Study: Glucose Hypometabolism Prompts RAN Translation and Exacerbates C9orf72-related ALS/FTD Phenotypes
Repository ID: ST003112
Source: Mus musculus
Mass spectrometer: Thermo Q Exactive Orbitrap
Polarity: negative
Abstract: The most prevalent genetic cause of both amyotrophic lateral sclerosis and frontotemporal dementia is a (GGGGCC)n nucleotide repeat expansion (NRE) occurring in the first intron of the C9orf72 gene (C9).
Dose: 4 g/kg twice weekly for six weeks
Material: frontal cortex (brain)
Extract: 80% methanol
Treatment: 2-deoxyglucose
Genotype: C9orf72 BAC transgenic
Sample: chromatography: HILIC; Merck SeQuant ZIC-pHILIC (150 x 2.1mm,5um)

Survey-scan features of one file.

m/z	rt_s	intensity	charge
281.014	620	3.2e4	-
304.071	620	3.1e4	-
999.109	621	1.3e5	-
145.076	621	1.1e5	-
106.981	621	1.0e5	-
307.067	621	8.5e4	-
396.018	621	8.0e4	-
163.040	621	6.6e4	-
281.088	621	3.1e4	-
145.017	622	2.9e5	-
187.061	622	8.8e4	-
128.007	622	7.9e4	-
335.095	622	7.7e4	-
202.036	622	7.4e4	-
346.991	622	7.2e4	-
128.003	622	6.3e4	-
145.042	622	4.3e4	-
124.022	623	2.6e5	-
123.994	623	2.0e5	-
102.060	623	1.8e5	-
123.991	623	1.4e5	-
103.053	623	1.1e5	-
281.996	623	1.1e5	-
141.030	623	9.2e4	-
203.092	623	8.6e4	-
812.585	623	7.9e4	-
145.081	623	7.2e4	-
127.000	623	5.8e4	-
254.034	624	1.3e5	-
266.070	624	1.1e5	-
346.056	624	7.6e4	-
896.077	624	5.8e4	-
124.027	624	5.7e4	-
221.984	624	4.6e4	-
126.040	624	4.4e4	-
415.103	625	2.4e5	-
123.020	625	1.7e5	-
314.019	625	1.6e5	-
315.050	625	1.6e5	-
290.088	625	1.4e5	-
334.045	625	7.3e4	-
382.075	625	4.4e4	-
220.083	625	4.1e4	-
317.038	627	2.6e5	1
164.000	627	1.0e5	-
324.016	627	4.0e4	-
134.025	628	3.9e4	-
115.004	629	3.4e5	-
403.555	629	1.5e5	2
184.061	629	9.8e4	-
305.081	629	7.7e4	-
295.103	629	6.1e4	-
168.043	629	5.4e4	-
344.146	629	4.2e4	-
683.143	629	3.7e4	-
153.056	629	3.7e4	-
215.056	629	3.5e4	-
412.073	629	3.2e4	-
180.067	629	3.0e4	-
166.029	630	8.4e4	-
260.114	630	6.9e4	-
545.172	630	6.3e4	-
485.151	630	5.5e4	-
154.087	630	4.6e4	-
218.006	630	4.0e4	-
201.113	630	3.7e4	-
157.062	630	3.6e4	-
173.082	631	3.2e5	-
122.025	631	2.5e5	-
199.001	631	1.5e5	-
149.945	631	1.2e5	-
610.165	631	7.0e4	-
263.041	631	3.9e4	-
119.976	631	3.5e4	-
178.051	631	3.2e4	-
333.061	631	2.8e4	-
364.092	633	1.2e5	-
324.057	633	9.9e4	-
346.092	633	8.4e4	-
166.975	633	7.2e4	-
500.126	633	5.1e4	-
139.007	633	3.4e4	-
263.071	634	1.7e5	-
318.030	634	1.2e5	-
572.080	634	1.0e5	-
264.109	634	1.0e5	-
205.867	634	7.6e4	-
207.030	634	7.4e4	-
157.006	634	6.0e4	-
122.976	634	5.2e4	-
236.879	634	4.5e4	-
418.001	634	3.9e4	-
238.877	634	3.7e4	-
306.047	634	3.6e4	-
233.103	634	3.6e4	-
89.002	634	3.6e4	-
171.077	634	3.3e4	-
119.025	634	2.9e4	-
147.946	635	2.8e5	-
466.123	635	2.7e5	1
375.950	635	1.8e5	1
298.972	635	1.7e5	1
235.953	635	1.7e5	-
299.969	635	1.5e5	-
319.027	635	1.5e5	-
194.906	635	1.2e5	-
116.047	635	7.8e4	-
248.041	635	7.7e4	-
173.957	635	5.7e4	-
327.057	635	5.1e4	-
132.982	635	5.0e4	-
119.039	635	4.5e4	-
140.986	635	4.3e4	-
186.040	635	3.7e4	-
160.061	635	3.3e4	-
144.111	635	3.0e4	-
185.045	635	3.0e4	-
419.957	635	2.8e4	-
136.033	635	2.5e4	-
113.036	636	3.0e5	-
232.979	636	1.8e5	-
305.011	636	1.3e5	-
256.050	636	1.2e5	-
156.066	636	1.0e5	-
143.046	636	6.6e4	-
87.045	636	4.2e4	-
116.929	636	4.1e4	-
266.052	636	3.6e4	-
251.041	636	3.0e4	-
323.073	637	3.1e5	1
122.025	637	2.5e5	-
305.063	637	2.2e5	-
110.976	637	1.2e5	-
226.096	637	1.1e5	-
253.031	637	9.9e4	-
321.082	637	8.8e4	-
787.116	637	8.6e4	-
140.072	637	8.3e4	-
347.025	637	6.0e4	-
201.026	637	6.0e4	-
372.096	637	6.0e4	-
138.056	637	5.0e4	-
313.931	637	3.7e4	-
139.040	637	3.7e4	-
174.955	637	3.7e4	-
303.003	637	3.5e4	-
99.020	637	3.4e4	-
191.039	637	3.4e4	-
105.955	637	3.3e4	-
322.089	637	3.3e4	-
213.049	637	2.9e4	-
129.024	637	2.7e4	-
451.206	639	1.6e5	-
365.036	639	1.4e5	-
540.054	639	1.3e5	-
464.108	639	1.1e5	-
304.071	639	7.8e4	-
399.115	639	7.6e4	-
339.093	639	7.2e4	-
323.098	639	6.7e4	-
95.025	639	6.5e4	-
283.030	639	5.8e4	-
119.038	639	5.0e4	-
154.947	639	4.5e4	-
336.105	639	4.0e4	-
265.020	639	4.0e4	-
321.046	639	3.7e4	-
523.154	639	3.6e4	-
250.057	639	3.0e4	-
99.006	640	2.1e5	-
371.083	640	2.0e5	-
417.126	640	1.7e5	-
388.065	640	1.3e5	-
203.869	640	7.8e4	-
353.073	640	7.6e4	-
307.102	640	7.4e4	-
399.064	640	5.9e4	-
169.098	640	5.2e4	-
361.007	640	4.9e4	-
185.118	640	3.9e4	-
159.030	640	3.7e4	-
144.006	640	3.6e4	-
169.062	640	3.6e4	-
162.041	640	3.3e4	-
167.046	640	2.6e4	-
339.063	641	2.7e5	-
214.833	641	2.5e5	-
212.835	641	2.4e5	-
161.045	641	1.7e5	-
361.045	641	1.6e5	-
278.052	641	1.6e5	-
296.052	641	1.5e5	-
174.992	641	1.3e5	-
341.109	641	1.3e5	-
201.077	641	1.1e5	-
216.830	641	1.0e5	-
554.149	641	5.4e4	-
125.044	641	4.4e4	-
131.023	641	4.3e4	-
397.995	641	4.2e4	-
877.157	641	4.1e4	-
462.137	641	3.5e4	-
388.014	642	3.2e5	1
296.062	642	3.1e5	-
223.798	642	1.4e5	-
221.800	642	9.6e4	-
225.796	642	7.9e4	-
154.051	642	6.5e4	-
119.039	642	5.0e4	-
166.054	642	4.6e4	-
465.991	642	4.4e4	-
213.026	642	4.0e4	-
291.027	642	3.4e4	-
257.176	642	3.0e4	-
119.069	642	2.8e4	-
176.035	642	2.7e4	-
556.165	644	1.5e5	1
190.051	644	1.3e5	-
356.103	644	4.3e4	-
119.030	644	3.7e4	-
129.030	644	3.5e4	-
215.994	644	2.9e4	-
429.104	645	2.9e5	1
451.086	645	1.2e5	-
364.985	645	6.5e4	-
155.009	645	3.9e4	-
191.010	645	3.5e4	-
225.017	645	2.9e4	-
173.118	645	2.9e4	-
287.912	646	5.6e4	-
318.022	646	4.9e4	-
215.046	646	4.8e4	-
344.075	646	4.4e4	-
256.236	646	3.9e4	-
272.007	647	2.3e5	-
231.098	647	2.0e5	-
375.070	647	9.5e4	-
274.004	647	8.4e4	-
698.078	647	8.1e4	-
309.083	647	8.0e4	-
104.031	647	7.7e4	-
232.925	647	7.3e4	-
197.808	647	7.0e4	-
312.877	647	5.6e4	-
195.811	647	5.4e4	-
115.015	647	4.8e4	-
303.997	647	4.7e4	-
226.987	648	3.4e5	-
312.885	648	3.3e5	-
454.171	648	3.0e5	1
122.025	648	2.7e5	-
278.000	648	2.7e5	-
138.860	648	1.6e5	-
316.878	648	1.4e5	-
137.036	648	1.3e5	-
275.054	648	1.3e5	-
228.981	648	1.2e5	-
203.093	648	1.1e5	-
321.130	648	9.7e4	-
261.076	648	8.8e4	-
209.066	648	7.9e4	-
285.986	648	7.8e4	-
159.056	648	7.5e4	-
465.221	648	6.0e4	-
521.128	648	5.4e4	-
248.054	648	5.2e4	-
127.999	648	5.1e4	-
446.152	648	5.1e4	-
104.063	648	5.0e4	-
298.070	648	4.6e4	-
277.051	648	4.6e4	-
96.995	648	4.4e4	-
229.071	648	4.2e4	-
346.991	648	4.1e4	-
179.045	648	3.8e4	-
214.012	648	3.7e4	-
180.991	648	3.4e4	-
364.130	650	3.1e5	1
244.023	650	2.8e5	-
131.083	650	2.2e5	-
71.014	650	2.1e5	-
313.880	650	1.8e5	-
310.882	650	1.7e5	-
215.033	650	1.5e5	-
288.909	650	1.5e5	-
72.009	650	1.4e5	-
123.045	650	1.3e5	-
246.020	650	1.2e5	-
174.829	650	1.2e5	-
130.014	650	9.5e4	-
181.966	650	9.4e4	-
104.039	650	8.3e4	-
232.082	650	8.3e4	-
161.994	650	8.1e4	-
240.112	650	7.8e4	-
217.063	650	7.8e4	-
176.056	650	7.8e4	-
218.030	650	6.9e4	-
293.997	650	6.9e4	-
229.085	650	6.7e4	-
269.014	650	6.7e4	-
168.914	650	6.4e4	-
332.059	650	6.4e4	-
242.007	650	6.4e4	-
216.993	650	5.8e4	-
217.030	650	5.3e4	-
199.805	650	3.9e4	-
126.056	650	3.8e4	-
124.988	650	3.6e4	-
138.031	650	3.4e4	-
151.026	650	3.3e4	-
213.077	650	3.3e4	-
275.092	651	3.3e5	1
114.056	651	3.2e5	-
286.912	651	3.1e5	-
539.138	651	2.8e5	1
171.831	651	2.7e5	-
210.065	651	2.5e5	-
140.012	651	2.3e5	-
163.025	651	2.0e5	-
311.883	651	1.7e5	-
136.892	651	1.5e5	-
212.928	651	1.5e5	-
479.237	651	1.3e5	-
297.073	651	1.2e5	-
181.039	651	1.1e5	-
210.033	651	1.1e5	-
212.062	651	8.7e4	-
250.093	651	8.5e4	-
208.002	651	8.4e4	-
228.087	651	7.4e4	-
315.877	651	7.0e4	-
431.142	651	6.3e4	-
581.231	651	6.1e4	-
142.009	651	5.8e4	-
281.027	651	5.5e4	-
203.056	651	5.4e4	-
176.826	651	5.3e4	-
365.002	651	5.3e4	-
228.904	651	5.2e4	-
147.041	651	5.0e4	-
104.007	651	4.6e4	-
194.955	651	4.3e4	-
304.048	651	4.1e4	-
92.928	652	3.0e5	-
94.925	652	2.1e5	-
259.094	652	1.9e5	-
245.007	652	1.8e5	-
214.997	652	1.7e5	-
307.114	652	1.7e5	-
330.919	652	1.4e5	-
246.057	652	1.4e5	-
83.014	652	1.3e5	-
152.996	652	1.2e5	-
173.829	652	8.9e4	-
223.997	652	8.6e4	-
237.124	652	8.4e4	-
131.957	652	8.2e4	-
104.039	652	8.1e4	-
106.039	652	7.9e4	-
118.969	652	7.5e4	-
228.901	652	7.4e4	-
247.004	652	7.2e4	-
108.902	652	6.6e4	-
226.529	652	5.3e4	-
332.916	652	5.3e4	-
149.034	652	4.9e4	-
227.468	652	4.4e4	-
196.986	652	4.3e4	-
172.098	652	3.2e4	-
318.076	653	2.3e5	-
125.001	653	5.9e4	-
183.006	653	5.3e4	-
289.104	653	5.1e4	-
172.025	653	5.0e4	-
127.076	653	4.3e4	-
237.062	653	3.9e4	-
586.178	654	1.4e5	-
561.111	654	1.1e5	-
533.135	654	1.1e5	-
329.015	654	7.8e4	-
139.015	654	7.0e4	-
88.988	654	6.8e4	-
378.104	654	6.6e4	-
551.146	654	6.1e4	-
323.091	654	4.8e4	-
451.122	654	4.0e4	-
241.217	654	3.9e4	-
408.992	654	3.3e4	-
294.993	655	2.8e5	-
390.981	655	2.1e5	-
372.970	655	1.3e5	-
192.958	655	1.3e5	-
310.094	655	7.1e4	-
389.985	655	6.6e4	-
246.098	655	6.5e4	-
135.895	655	5.4e4	-
312.008	655	4.2e4	-
144.006	655	4.1e4	-
116.983	655	4.1e4	-
